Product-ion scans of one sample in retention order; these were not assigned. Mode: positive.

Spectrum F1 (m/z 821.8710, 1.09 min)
mass: [301.9299,374.9823,449.0201,500.8806,528.8753,542.8908,560.9023,602.9131,626.7769,652.9741,656.7852,730.8256,803.8776,804.8818]
height: [0.11,0.32,0.21,0.21,0.14,0.09,0.15,0.21,0.13,0.13,0.11,0.17,1.00,0.22]

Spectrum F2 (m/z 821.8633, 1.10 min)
mass: [301.9281,374.9830,449.0204,500.8803,528.8766,542.8911,560.9009,602.9120,626.7764,652.9725,730.8246,779.8775,803.8773,804.8829]
height: [0.11,0.31,0.22,0.21,0.14,0.14,0.16,0.22,0.14,0.12,0.19,0.10,1.00,0.22]

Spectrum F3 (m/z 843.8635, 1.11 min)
mass: [301.9289,357.9663,411.8292,449.0153,466.8086,528.8786,548.0536,558.8546,602.9115,803.8824,840.8589,841.3641,841.8705,843.8698]
height: [0.04,0.04,0.05,0.05,0.04,0.17,0.05,0.05,0.13,0.05,0.50,0.19,0.12,1.00]

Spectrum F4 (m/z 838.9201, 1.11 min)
mass: [301.9273,411.8336,449.0128,466.7973,484.8110,500.8782,528.8745,548.0505,558.8549,576.8619,602.9125,603.9099,803.8807,821.8841]
height: [0.32,0.31,0.38,0.33,0.35,0.30,0.97,0.38,0.30,0.37,1.00,0.31,0.44,0.96]

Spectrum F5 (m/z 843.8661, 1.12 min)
mass: [411.8320,449.0169,520.8412,528.8739,529.8798,542.8872,548.0556,558.8518,602.9117,803.8797,840.8665,841.3625,841.8656,843.8690]
height: [0.06,0.06,0.04,0.19,0.05,0.05,0.05,0.05,0.21,0.08,0.70,0.30,0.13,1.00]

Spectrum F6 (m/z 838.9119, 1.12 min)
mass: [374.9842,411.8323,484.8140,485.7962,528.8708,529.8737,542.8865,560.9046,576.8741,602.9145,626.7780,656.7803,803.8775,821.8908]
height: [0.43,0.25,0.23,0.17,0.47,0.17,0.21,0.19,0.21,1.00,0.25,0.20,0.62,1.00]

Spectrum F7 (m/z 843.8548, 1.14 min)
mass: [374.9802,411.8343,466.8098,528.8743,529.8789,542.8882,548.0540,558.8468,602.9135,603.9117,803.8718,840.8647,841.3635,841.8713]
height: [0.10,0.09,0.09,0.33,0.10,0.11,0.10,0.10,0.32,0.18,0.11,1.00,0.49,0.18]

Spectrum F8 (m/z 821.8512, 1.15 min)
mass: [301.9295,374.9827,449.0199,500.8796,528.8749,542.8898,560.9014,602.9108,626.7765,652.9739,656.7871,730.8232,803.8766,804.8800]
height: [0.10,0.32,0.23,0.24,0.11,0.13,0.15,0.19,0.14,0.11,0.11,0.20,1.00,0.24]

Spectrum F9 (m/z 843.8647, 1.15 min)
mass: [301.9319,321.1145,502.8261,520.8387,528.8734,558.8541,602.9131,603.9192,803.8824,840.8613,841.3668,841.8768,842.3582,843.8682]
height: [0.05,0.05,0.07,0.04,0.12,0.04,0.19,0.06,0.11,0.63,0.34,0.07,0.04,1.00]

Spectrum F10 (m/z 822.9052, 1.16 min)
mass: [301.9291,374.9826,449.0199,500.8784,528.8736,542.8906,560.9004,602.9123,626.7772,652.9723,656.7861,730.8234,803.8781,804.8815]
height: [0.14,0.41,0.30,0.25,0.15,0.15,0.20,0.22,0.17,0.12,0.14,0.18,1.00,0.18]

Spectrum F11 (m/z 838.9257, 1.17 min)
mass: [374.9784,411.8329,449.0187,466.8013,484.8181,528.8759,542.8992,548.0521,576.8536,602.9141,693.9841,803.8755,821.8954,822.8870]
height: [0.39,0.28,0.33,0.21,0.21,0.83,0.23,0.21,0.25,1.00,0.23,0.54,0.47,0.38]

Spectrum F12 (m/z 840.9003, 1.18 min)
mass: [374.9801,411.8292,435.0048,449.0172,466.8023,502.8222,528.8738,540.8427,542.8969,558.8591,602.9088,603.9183,803.8870,821.8846]
height: [0.37,0.24,0.21,0.39,0.23,0.21,0.60,0.20,0.32,0.22,0.83,0.24,0.68,1.00]

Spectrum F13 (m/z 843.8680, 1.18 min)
mass: [321.1052,374.9847,449.0119,485.8090,502.8226,520.8331,528.8724,542.8959,602.9100,803.8773,840.8657,841.3625,841.8709,843.8708]
height: [0.05,0.04,0.07,0.04,0.04,0.04,0.16,0.06,0.17,0.06,0.61,0.35,0.07,1.00]

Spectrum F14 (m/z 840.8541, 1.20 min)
mass: [374.9819,411.8291,449.0179,510.8554,528.8791,542.8906,602.9097,603.9100,619.9390,803.8704,821.8887,822.8779,822.9134,840.8613]
height: [0.16,0.08,0.11,0.06,0.24,0.18,0.41,0.08,0.06,0.19,0.30,0.07,0.06,1.00]

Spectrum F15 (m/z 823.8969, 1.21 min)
mass: [374.9832,449.0193,500.8808,528.8757,542.8916,560.8997,602.9116,626.7753,652.9729,656.7888,730.8254,803.8771,804.8802,821.8880]
height: [0.42,0.25,0.26,0.16,0.14,0.17,0.23,0.16,0.12,0.15,0.16,1.00,0.22,0.84]

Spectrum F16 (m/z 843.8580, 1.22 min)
mass: [321.1074,374.9819,467.7860,528.8717,542.8940,548.0543,558.8523,576.8693,602.9097,803.8766,821.8788,840.8614,841.3649,841.8669]
height: [0.08,0.06,0.07,0.21,0.08,0.06,0.07,0.08,0.28,0.15,0.07,1.00,0.75,0.22]

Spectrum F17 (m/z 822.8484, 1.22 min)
mass: [301.9298,374.9826,449.0197,451.8276,500.8802,528.8744,542.8918,560.9011,602.9124,626.7770,656.7892,730.8220,803.8774,804.8795]
height: [0.15,0.47,0.27,0.13,0.30,0.18,0.15,0.19,0.24,0.20,0.19,0.16,1.00,0.19]

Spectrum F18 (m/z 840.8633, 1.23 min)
mass: [374.9826,413.8100,449.0167,484.8212,520.8432,528.8790,542.8909,558.8489,602.9094,603.9113,803.8777,804.8831,821.8927,840.8622]
height: [0.17,0.07,0.15,0.13,0.07,0.39,0.12,0.08,0.49,0.10,0.25,0.12,0.35,1.00]

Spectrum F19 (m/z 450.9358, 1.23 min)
mass: [98.9750,130.0155,166.8683,257.9356,301.9276,310.9366,375.4630,375.9740,391.9064,430.4202,430.9205,439.4284,439.9244,450.9296]
height: [0.13,0.07,0.08,0.07,0.14,0.11,0.25,0.12,0.08,0.30,0.09,1.00,0.16,0.09]

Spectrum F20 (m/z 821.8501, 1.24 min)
mass: [301.9299,374.9833,449.0191,500.8797,528.8752,560.8996,602.9105,626.7798,652.9718,656.7891,730.8248,779.8759,803.8774,804.8782]
height: [0.11,0.33,0.22,0.26,0.13,0.16,0.22,0.16,0.14,0.13,0.20,0.10,1.00,0.24]

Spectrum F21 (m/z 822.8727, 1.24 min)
mass: [301.9303,374.9836,449.0207,500.8793,528.8752,542.8916,560.9025,602.9122,626.7780,652.9726,656.7863,730.8257,803.8781,804.8806]
height: [0.14,0.39,0.27,0.27,0.17,0.14,0.21,0.22,0.19,0.12,0.15,0.19,1.00,0.18]

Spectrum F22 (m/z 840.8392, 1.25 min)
mass: [374.9836,411.8333,500.8771,520.8431,528.8762,542.8888,548.0513,558.8521,566.0645,576.8703,602.9125,803.8847,821.8902,822.8803]
height: [0.23,0.20,0.19,0.19,1.00,0.30,0.37,0.63,0.23,0.19,0.91,0.36,0.96,0.24]

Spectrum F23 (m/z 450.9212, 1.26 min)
mass: [98.9740,148.0341,166.8680,301.9250,310.9312,329.9340,338.9460,366.9703,375.9782,430.4214,439.4253,439.8844,439.9292,440.4262]
height: [0.16,0.08,0.10,0.07,0.14,0.06,0.10,0.09,0.09,0.38,1.00,0.09,0.10,0.12]

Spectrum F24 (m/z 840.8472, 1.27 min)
mass: [374.9821,411.8365,466.7959,502.8291,528.8748,542.8928,558.8547,560.8776,602.9160,603.9161,693.9772,803.8777,821.8865,822.8764]
height: [0.35,0.24,0.15,0.20,0.66,0.24,0.27,0.23,1.00,0.18,0.17,0.46,0.80,0.23]

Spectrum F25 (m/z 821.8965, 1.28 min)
mass: [301.9294,374.9821,449.0194,500.8791,528.8730,560.9000,602.9102,626.7756,652.9745,656.7877,730.8229,803.8773,804.8801,821.8881]
height: [0.11,0.31,0.21,0.22,0.13,0.14,0.18,0.14,0.12,0.11,0.16,1.00,0.21,0.91]

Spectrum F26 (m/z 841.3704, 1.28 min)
mass: [321.1067,374.9857,411.8364,449.0181,502.8272,528.8760,542.8925,548.0593,558.8588,602.9135,693.9781,803.8761,821.8884,841.3683]
height: [0.22,0.24,0.28,0.57,0.26,0.62,0.49,0.23,0.27,1.00,0.23,0.45,0.66,0.98]

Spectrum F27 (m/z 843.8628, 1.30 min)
mass: [484.8118,528.8780,529.8733,542.8852,558.8632,576.8653,602.9131,603.9077,693.9771,803.8716,840.8614,841.3671,841.8606,843.8693]
height: [0.05,0.16,0.04,0.06,0.06,0.06,0.17,0.05,0.05,0.08,0.55,0.38,0.10,1.00]

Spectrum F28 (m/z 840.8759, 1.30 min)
mass: [374.9841,411.8322,449.0214,466.8054,528.8754,542.8834,548.0533,558.8511,602.9114,693.9700,803.8724,821.8841,822.8891,840.8677]
height: [0.12,0.08,0.10,0.08,0.43,0.13,0.08,0.11,0.60,0.11,0.31,0.34,0.11,1.00]

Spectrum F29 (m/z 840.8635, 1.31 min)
mass: [374.9811,411.8329,485.7985,528.8753,542.8978,558.8496,576.8603,602.9117,626.7744,693.9724,803.8729,821.8869,822.8837,840.8614]
height: [0.22,0.11,0.09,0.49,0.16,0.09,0.13,0.49,0.10,0.14,0.18,0.48,0.10,1.00]

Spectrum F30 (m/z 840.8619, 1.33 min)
mass: [374.9835,411.8298,449.0218,502.8234,528.8741,542.8879,548.0515,558.8539,576.8716,602.9135,803.8758,821.8918,822.8903,840.8630]
height: [0.07,0.05,0.08,0.05,0.15,0.09,0.09,0.10,0.06,0.32,0.23,0.24,0.07,1.00]

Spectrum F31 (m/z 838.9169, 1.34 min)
mass: [321.1098,374.9782,449.0149,484.8156,502.8318,520.8345,528.8763,542.8933,558.8505,602.9115,693.9772,803.8825,804.8784,821.8870]
height: [0.30,0.44,0.47,0.31,0.21,0.27,1.00,0.39,0.25,0.98,0.33,0.74,0.26,0.84]

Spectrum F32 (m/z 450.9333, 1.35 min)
mass: [98.9750,166.8634,231.9937,257.9330,275.9515,301.9286,310.9274,321.1165,401.9686,414.4257,430.4248,430.9185,439.4253,439.9297]
height: [0.07,0.09,0.07,0.08,0.06,0.13,0.08,0.05,0.05,0.05,0.17,0.11,1.00,0.17]

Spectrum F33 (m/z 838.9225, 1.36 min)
mass: [374.9810,449.0152,500.8821,501.8911,520.8235,528.8770,542.8861,558.8500,576.8611,602.9099,693.9728,803.8657,804.8821,821.8997]
height: [0.87,0.50,0.25,0.23,0.29,0.97,0.60,0.26,0.25,0.83,0.31,0.65,0.25,1.00]

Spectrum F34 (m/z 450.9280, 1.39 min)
mass: [98.9746,116.0706,130.0146,155.9982,166.8653,248.0543,284.9346,301.9280,310.9314,375.9732,430.4206,439.4257,439.9235,440.4245]
height: [0.06,0.05,0.07,0.07,0.08,0.06,0.05,0.12,0.06,0.12,0.20,1.00,0.21,0.09]

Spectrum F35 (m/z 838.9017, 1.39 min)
mass: [321.1111,374.9810,411.8312,449.0221,502.8286,528.8748,542.8890,548.0492,558.8524,576.8666,602.9142,626.7753,803.8823,821.8981]
height: [0.37,0.38,0.23,0.40,0.23,0.79,0.50,0.39,0.30,0.32,1.00,0.22,0.82,0.62]

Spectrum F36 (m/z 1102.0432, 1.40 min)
mass: [150.0938,159.0890,195.0616,195.1106,198.1191,247.0660,277.1270,279.1567,281.1576,282.1677,528.8765,626.7755,731.8257,803.8778]
height: [0.05,0.05,0.06,0.31,0.06,0.05,0.06,0.06,1.00,0.13,0.07,0.05,0.06,0.07]

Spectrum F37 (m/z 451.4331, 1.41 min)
mass: [130.0141,148.0265,166.8650,246.9760,301.9235,310.9321,326.9264,338.9522,375.9705,430.4184,439.4266,439.9256,440.4346,448.4312]
height: [0.09,0.05,0.15,0.05,0.08,0.05,0.05,0.06,0.15,0.14,1.00,0.23,0.08,0.06]

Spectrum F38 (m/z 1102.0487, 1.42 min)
mass: [147.0534,150.0909,151.0954,195.1099,196.1213,220.1081,279.1386,281.1613,282.1609,449.0122,602.9389,656.7852,803.8691,843.8881]
height: [0.08,0.12,0.08,0.53,0.16,0.10,0.09,1.00,0.25,0.10,0.08,0.08,0.08,0.08]

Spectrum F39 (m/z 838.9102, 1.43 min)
mass: [321.1104,374.9790,411.8316,449.0213,484.8127,520.8369,528.8739,542.8929,558.8568,576.8708,602.9147,803.8802,821.8903,822.8987]
height: [0.19,0.17,0.19,0.18,0.19,0.25,0.66,0.28,0.27,0.18,0.59,0.49,1.00,0.18]

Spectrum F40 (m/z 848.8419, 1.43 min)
mass: [339.9746,374.9808,378.0410,460.9253,501.8880,602.9203,623.0118,748.9069,803.8684,821.8849,844.8135,844.8783,845.8816,848.8395]
height: [0.13,0.27,0.18,0.13,0.13,0.17,0.13,0.38,0.23,0.51,0.18,1.00,0.21,0.20]

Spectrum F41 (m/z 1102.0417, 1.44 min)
mass: [150.0929,151.0936,195.1128,221.1076,277.1227,279.1395,279.2349,281.1611,282.1638,365.1461,658.8015,803.8749,840.8703,950.4174]
height: [0.07,0.05,0.29,0.04,0.06,0.12,0.05,1.00,0.13,0.05,0.04,0.06,0.07,0.05]

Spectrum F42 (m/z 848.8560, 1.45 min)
mass: [257.9413,374.9921,542.8902,560.8979,603.9128,620.9846,626.7783,748.9066,803.8734,821.8706,822.9005,844.8705,845.8856,848.8519]
height: [0.16,0.20,0.21,0.21,0.20,0.23,0.17,0.24,0.30,0.28,0.16,1.00,0.36,0.32]

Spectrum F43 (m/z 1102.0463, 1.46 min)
mass: [150.0903,178.0869,195.1125,220.1039,264.1319,279.1374,281.1226,281.1600,282.1722,283.1695,374.9754,602.9160,821.8981,844.8097]
height: [0.10,0.07,0.32,0.04,0.07,0.06,0.08,1.00,0.10,0.07,0.05,0.05,0.08,0.04]

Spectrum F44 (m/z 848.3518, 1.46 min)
mass: [528.8740,542.8925,558.8766,560.9063,568.0696,603.9153,620.9977,623.9944,748.9053,803.8843,821.8886,843.8627,844.8702,845.8756]
height: [0.18,0.10,0.09,0.11,0.10,0.20,0.12,0.09,0.38,0.11,0.31,0.43,1.00,0.20]

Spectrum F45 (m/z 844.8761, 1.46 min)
mass: [374.9834,411.8347,449.0220,528.8742,529.8827,558.8508,602.9147,603.9111,803.8635,840.8652,841.3643,841.8680,842.3738,844.8728]
height: [0.14,0.13,0.13,0.55,0.13,0.19,0.55,0.18,0.15,1.00,0.86,0.42,0.20,0.51]

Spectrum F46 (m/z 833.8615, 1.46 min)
mass: [301.9292,374.9832,375.9794,411.8417,449.0114,528.8693,575.9327,602.9169,626.7668,730.8167,803.8702,804.8658,821.8914,824.8624]
height: [0.19,0.33,0.18,0.16,0.17,0.20,0.19,0.39,0.22,0.18,0.74,0.19,1.00,0.17]

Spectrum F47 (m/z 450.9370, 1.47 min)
mass: [98.9770,148.0226,166.8659,292.9196,301.9250,310.9081,310.9284,338.9524,375.9689,430.4201,430.9220,439.4256,439.9290,440.4243]
height: [0.04,0.03,0.05,0.04,0.08,0.02,0.05,0.04,0.10,0.20,0.10,1.00,0.14,0.03]

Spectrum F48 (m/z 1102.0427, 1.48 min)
mass: [150.0911,175.0829,192.1168,195.1121,196.1113,264.1324,281.1189,281.1578,282.1641,514.8325,606.5440,688.0247,749.8305,840.8713]
height: [0.20,0.06,0.06,0.63,0.08,0.06,0.09,1.00,0.21,0.07,0.07,0.09,0.06,0.07]

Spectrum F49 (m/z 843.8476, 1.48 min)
mass: [166.8632,374.9822,411.8317,449.0212,528.8724,542.8882,558.8495,566.0671,576.8599,602.9125,803.8819,840.8629,841.3632,841.8633]
height: [0.07,0.08,0.10,0.09,0.34,0.13,0.12,0.10,0.08,0.29,0.08,1.00,0.42,0.26]

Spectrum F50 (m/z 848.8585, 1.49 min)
mass: [374.9816,529.8864,546.9440,602.9124,603.8998,620.9858,656.7880,748.9022,803.8735,821.8851,844.8775,845.8815,846.8730,848.8499]
height: [0.32,0.21,0.19,0.17,0.15,0.26,0.21,0.61,0.71,0.70,1.00,0.43,0.15,0.39]

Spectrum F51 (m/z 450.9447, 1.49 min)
mass: [98.9746,166.8629,192.0182,249.0144,257.9312,273.9133,301.9272,366.9626,375.9700,430.4208,439.4246,439.9296,448.4294,449.0125]
height: [0.05,0.25,0.06,0.04,0.04,0.04,0.09,0.05,0.06,0.28,1.00,0.20,0.06,0.05]

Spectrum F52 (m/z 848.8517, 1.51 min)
mass: [374.9868,402.9763,449.0167,528.8745,560.9295,602.8987,620.9868,748.8964,803.8729,821.8834,844.8649,845.8710,846.8791,848.8467]
height: [0.14,0.15,0.21,0.20,0.13,0.22,0.28,0.39,0.34,0.29,1.00,0.66,0.22,0.37]

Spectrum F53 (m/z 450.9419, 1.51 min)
mass: [98.9739,130.0168,166.8647,204.0626,301.9272,310.9300,338.9525,347.9586,430.4204,430.9291,436.8396,439.4276,439.9317,440.4290]
height: [0.11,0.12,0.12,0.06,0.09,0.10,0.07,0.06,0.30,0.09,0.06,1.00,0.21,0.07]

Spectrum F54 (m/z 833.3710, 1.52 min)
mass: [374.9845,469.8296,500.8811,528.8690,542.8919,560.8936,602.9210,626.7783,640.7796,656.7852,730.8286,803.8804,821.8852,824.8604]
height: [0.62,0.19,0.32,0.79,0.18,0.19,0.44,0.23,0.21,0.31,0.30,1.00,0.81,0.18]

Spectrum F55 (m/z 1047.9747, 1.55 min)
mass: [470.8947,541.8771,542.8868,602.9041,652.9670,654.9810,730.8271,803.8815,804.8630,821.8234,821.8904,840.8775,841.8627,844.8573]
height: [0.08,0.08,0.08,0.30,0.09,0.10,0.09,0.22,0.08,0.11,1.00,0.30,0.10,0.11]

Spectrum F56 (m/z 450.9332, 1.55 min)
mass: [130.0130,148.0258,166.8675,301.9234,310.9452,338.9566,369.8453,375.9686,409.8175,430.4229,430.9226,439.4257,439.9269,440.4262]
height: [0.06,0.07,0.12,0.18,0.09,0.08,0.06,0.08,0.07,0.53,0.10,1.00,0.38,0.09]

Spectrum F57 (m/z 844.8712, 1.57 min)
mass: [374.9864,413.8141,449.0215,528.8754,542.8871,548.0529,558.8560,602.9095,803.8769,821.8958,840.8630,841.3657,841.8652,844.8723]
height: [0.12,0.11,0.12,0.36,0.10,0.09,0.10,0.37,0.19,0.11,1.00,0.77,0.30,0.49]

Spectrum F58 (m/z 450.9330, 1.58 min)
mass: [130.0186,148.0237,166.8646,292.9171,301.9211,310.9296,338.9448,375.9751,384.4680,430.4210,430.9214,439.4255,439.9258,440.4279]
height: [0.10,0.05,0.16,0.09,0.12,0.10,0.08,0.07,0.08,0.32,0.10,1.00,0.18,0.07]

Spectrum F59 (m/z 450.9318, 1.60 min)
mass: [98.9744,130.0162,273.9147,280.9208,292.9182,301.9238,310.9242,338.9525,366.9642,375.9782,402.4046,430.4212,439.4274,439.9294]
height: [0.10,0.08,0.08,0.09,0.17,0.15,0.12,0.10,0.14,0.08,0.08,0.17,1.00,0.33]

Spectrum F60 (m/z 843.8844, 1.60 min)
mass: [321.1112,449.0283,502.8295,528.8734,542.8919,548.0443,558.8564,602.9138,693.9775,803.8724,821.8862,840.8599,841.3663,841.8609]
height: [0.08,0.08,0.10,0.25,0.07,0.06,0.07,0.27,0.07,0.10,0.08,1.00,0.50,0.16]

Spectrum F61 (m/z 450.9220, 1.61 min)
mass: [148.0270,166.8643,205.0705,301.9213,310.9244,338.9535,366.9746,375.9693,430.4219,439.4261,439.4814,439.9285,440.4231,448.4319]
height: [0.08,0.14,0.08,0.15,0.13,0.06,0.06,0.13,0.30,1.00,0.06,0.30,0.06,0.08]

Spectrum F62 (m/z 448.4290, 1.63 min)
mass: [98.9737,116.0641,166.8665,292.9230,293.9424,301.9215,310.9351,326.9228,411.8488,430.4280,437.8268,439.3621,439.4238,448.4281]
height: [0.21,0.11,0.26,0.15,0.10,0.10,0.16,0.15,0.11,0.19,0.11,0.12,1.00,0.10]

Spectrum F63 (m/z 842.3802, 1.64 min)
mass: [301.9250,321.1047,374.9799,411.8257,466.8044,484.8179,528.8765,548.0568,558.8575,566.0679,602.9135,803.8794,822.8971,840.8619]
height: [0.05,0.08,0.08,0.05,0.08,0.06,0.12,0.05,0.08,0.07,0.23,0.07,0.05,1.00]

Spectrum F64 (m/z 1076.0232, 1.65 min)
mass: [195.1128,228.9381,238.1207,255.1441,256.1488,466.0442,509.2458,529.8895,607.9089,652.9802,667.5091,803.8934,821.8773,822.8867]
height: [0.18,0.05,0.66,1.00,0.20,0.05,0.09,0.04,0.06,0.04,0.05,0.06,0.06,0.05]

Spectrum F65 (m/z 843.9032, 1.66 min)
mass: [321.1053,374.9839,502.8335,520.8286,528.8752,542.8912,548.0549,558.8538,576.8633,602.9120,803.8738,840.8627,841.3659,841.8644]
height: [0.09,0.06,0.07,0.07,0.22,0.08,0.11,0.11,0.07,0.21,0.07,1.00,0.42,0.15]

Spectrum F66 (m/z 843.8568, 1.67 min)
mass: [374.9857,411.8302,502.8275,520.8347,528.8750,542.8936,558.8503,566.0676,602.9092,693.9735,803.8724,840.8657,841.3654,841.8640]
height: [0.04,0.05,0.04,0.04,0.16,0.05,0.04,0.04,0.12,0.04,0.04,1.00,0.40,0.14]

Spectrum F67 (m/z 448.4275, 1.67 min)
mass: [98.9730,172.0217,246.9717,273.9173,296.9466,301.9265,310.9331,311.9117,321.1111,338.9430,425.8086,430.4261,439.4258,439.9242]
height: [0.13,0.08,0.11,0.07,0.08,0.19,0.19,0.06,0.18,0.06,0.07,0.40,1.00,0.25]

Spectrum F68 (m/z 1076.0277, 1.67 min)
mass: [195.1109,197.1168,198.0706,238.1177,239.1235,255.1460,256.1465,345.9700,357.9368,450.0771,576.8916,821.6980,821.8955,843.8779]
height: [0.44,0.07,0.06,1.00,0.13,0.72,0.09,0.07,0.08,0.09,0.09,0.07,0.10,0.06]

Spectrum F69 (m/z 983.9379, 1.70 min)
mass: [374.9815,385.8157,449.0182,500.8847,528.8774,542.8924,560.8957,602.9064,803.8633,804.8818,821.8892,822.8900,823.8732,840.8809]
height: [0.29,0.09,0.11,0.12,0.12,0.16,0.12,0.09,0.18,0.11,1.00,0.14,0.09,0.11]

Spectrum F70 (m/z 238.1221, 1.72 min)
mass: [120.0805,125.0666,133.0822,151.0782,167.1171,168.1195,195.1125,196.1161]
height: [0.06,0.06,0.07,0.05,0.08,0.06,1.00,0.20]

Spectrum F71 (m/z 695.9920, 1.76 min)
mass: [249.0878,354.1247,374.9809,375.9853,416.9954,434.9959,477.0114,500.8751,530.8846,568.0841,604.9206,677.9874,678.9796,695.9913]
height: [0.34,0.11,0.28,0.21,0.27,0.18,0.15,0.18,0.28,0.11,0.11,0.88,0.23,1.00]

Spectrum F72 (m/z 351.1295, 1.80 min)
mass: [91.0509,106.0635,116.0331,120.0743,148.0754,176.0688,177.0778,193.0956,194.1023,219.0733,252.0792,264.0970,284.3482,351.1276]
height: [0.12,0.56,0.07,0.07,0.65,0.45,0.10,1.00,0.08,0.14,0.07,0.30,0.07,0.06]

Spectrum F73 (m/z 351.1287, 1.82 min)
mass: [106.0646,132.0453,133.0539,148.0740,149.0767,150.0919,176.0698,177.0721,193.0962,194.1006,248.0943,264.0960,349.1895,351.1273]
height: [0.29,0.06,0.04,0.59,0.06,0.05,0.25,0.07,1.00,0.10,0.03,0.35,0.06,0.08]

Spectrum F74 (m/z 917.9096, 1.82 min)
mass: [132.0788,299.9352,375.0716,404.0911,450.1611,476.9553,494.0954,602.9147,635.2584,726.4004,727.8446,768.9525,914.3121,917.9017]
height: [0.08,0.09,0.10,0.08,0.09,0.10,0.08,0.10,0.08,0.10,0.08,0.08,0.09,1.00]

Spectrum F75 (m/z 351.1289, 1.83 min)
mass: [106.0648,107.0654,132.0429,148.0744,149.0768,159.0390,176.0699,193.0958,194.1002,220.1052,264.0966,292.0913,300.3732,349.1805]
height: [0.32,0.03,0.03,0.40,0.06,0.03,0.21,1.00,0.10,0.03,0.18,0.09,0.03,0.03]

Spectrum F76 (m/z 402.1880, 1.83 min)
mass: [189.0661,192.0645,200.9706,213.0091,241.1389,241.9899,283.1328,283.9096,311.1273,313.1314,329.1349,329.1651,369.4388,402.1866]
height: [0.10,0.28,0.08,0.06,0.06,0.06,0.17,0.10,0.79,0.07,0.13,0.10,0.06,1.00]

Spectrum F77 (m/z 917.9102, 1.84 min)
mass: [174.1391,332.0964,373.0671,414.0044,422.0986,422.1559,514.9085,528.8579,589.9742,620.9711,685.9754,780.2145,812.6470,917.8987]
height: [0.09,0.09,0.09,0.09,0.11,0.09,0.09,0.09,0.13,0.12,0.09,0.11,0.10,1.00]

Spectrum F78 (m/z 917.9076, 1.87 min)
mass: [191.0081,279.1366,301.0111,329.1250,338.0221,468.4420,477.0210,676.9427,678.9634,768.0205,878.9141,896.9626,914.8900,917.9069]
height: [0.12,0.10,0.10,0.10,0.10,0.12,0.10,0.11,0.10,0.11,0.14,0.13,0.15,1.00]

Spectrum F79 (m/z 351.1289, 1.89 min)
mass: [106.0634,133.0569,148.0739,150.0906,176.0678,177.0722,178.0868,193.0963,194.0985,195.1102,264.0983,265.0996,292.0916,351.1254]
height: [0.40,0.05,0.35,0.08,0.27,0.03,0.05,1.00,0.10,0.14,0.30,0.05,0.16,0.03]

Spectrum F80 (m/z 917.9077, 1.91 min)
mass: [175.1268,190.9821,218.0430,335.1165,396.9826,455.8091,467.4317,529.8831,597.7880,676.9484,768.0187,850.9384,877.8989,917.9009]
height: [0.08,0.16,0.08,0.11,0.09,0.07,0.08,0.08,0.08,0.08,0.09,0.08,0.08,1.00]

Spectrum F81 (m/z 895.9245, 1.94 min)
mass: [301.9319,374.9842,500.8747,505.0539,528.8738,542.8936,626.7773,652.7878,656.7897,803.8729,804.8708,877.9104,878.9097,895.9256]
height: [0.10,0.25,0.11,0.08,0.12,0.16,0.12,0.08,0.23,0.34,0.16,0.97,0.14,1.00]

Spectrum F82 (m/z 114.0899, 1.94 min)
mass: [79.0515,90.9463,100.9455,114.0900]
height: [0.05,0.11,0.04,1.00]

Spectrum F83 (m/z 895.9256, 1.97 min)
mass: [301.9290,374.9817,449.0168,528.8749,542.8889,560.9044,602.9097,626.7716,656.7887,803.8731,804.8884,877.9156,878.9171,895.9245]
height: [0.09,0.17,0.12,0.09,0.13,0.09,0.11,0.17,0.18,0.25,0.09,0.90,0.25,1.00]

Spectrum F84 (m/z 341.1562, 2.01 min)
mass: [122.0653,135.0536,154.0746,179.0807,192.0718,205.0753,218.0917,220.1062,236.1002,238.0851,264.0957,282.1060,324.1485,341.1546]
height: [0.05,0.17,0.05,0.05,0.11,0.07,0.07,0.09,0.13,0.07,0.08,0.32,0.09,1.00]

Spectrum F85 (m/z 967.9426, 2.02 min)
mass: [359.9713,449.0258,528.8884,560.8984,575.9247,602.9047,633.9757,652.9775,730.8184,803.8740,804.8887,821.8900,822.8651,822.9084]
height: [0.13,0.10,0.09,0.15,0.15,0.15,0.09,0.12,0.13,0.46,0.19,1.00,0.10,0.10]

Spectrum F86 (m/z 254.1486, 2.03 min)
mass: [109.0649,110.0713,125.0695,160.0400,167.1171,193.0932,195.1116,196.1142,210.1237,212.1425,230.0706,235.9583,238.1153,254.1482]
height: [0.03,0.03,0.03,0.03,0.03,0.03,0.59,0.12,0.03,0.21,0.03,0.03,0.03,1.00]

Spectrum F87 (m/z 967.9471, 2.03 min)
mass: [301.9307,357.9539,374.9860,449.0175,451.8312,466.0558,500.8828,526.0675,602.9241,656.7760,803.8602,804.8698,821.8843,822.8896]
height: [0.15,0.09,0.14,0.12,0.10,0.11,0.17,0.10,0.10,0.12,0.27,0.18,1.00,0.17]

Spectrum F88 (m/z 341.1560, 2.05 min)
mass: [86.0938,106.9974,135.0549,153.0630,175.1070,219.0710,222.0246,236.1034,240.1141,264.0994,282.1045,297.1548,339.1001,341.1564]
height: [0.21,0.12,0.06,0.09,0.07,0.06,0.20,0.19,0.12,0.06,0.18,0.05,0.10,1.00]

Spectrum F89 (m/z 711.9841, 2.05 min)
mass: [176.0318,249.0786,275.0986,321.1065,322.1110,402.9750,500.8752,501.8826,591.9363,602.9107,621.9626,651.9591,693.9687,694.9781]
height: [0.13,0.15,0.11,1.00,0.13,0.14,0.20,0.11,0.10,0.29,0.13,0.10,0.40,0.19]

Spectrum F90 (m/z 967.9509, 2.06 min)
mass: [374.9815,466.0441,500.8781,542.8950,560.8971,575.9238,591.9406,602.9072,652.9830,656.7935,730.8212,803.8805,821.8885,822.8748]
height: [0.24,0.11,0.25,0.10,0.13,0.12,0.09,0.27,0.09,0.12,0.11,0.38,1.00,0.16]

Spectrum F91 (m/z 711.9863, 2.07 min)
mass: [248.0489,249.0846,262.0948,321.1070,322.1144,500.8746,525.0541,566.0538,591.9426,602.9107,621.9597,651.9530,693.9780,694.9791]
height: [0.11,0.18,0.08,0.71,0.12,0.25,0.13,0.09,0.19,0.44,0.16,0.18,1.00,0.35]

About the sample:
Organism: Homo sapiens
Instrument: maXis
Study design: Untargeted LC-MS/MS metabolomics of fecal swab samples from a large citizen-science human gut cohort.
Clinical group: unhealthy (not otherwise specified)
Extract: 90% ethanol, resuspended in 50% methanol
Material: feces
Project: AmericanGut3K dataset
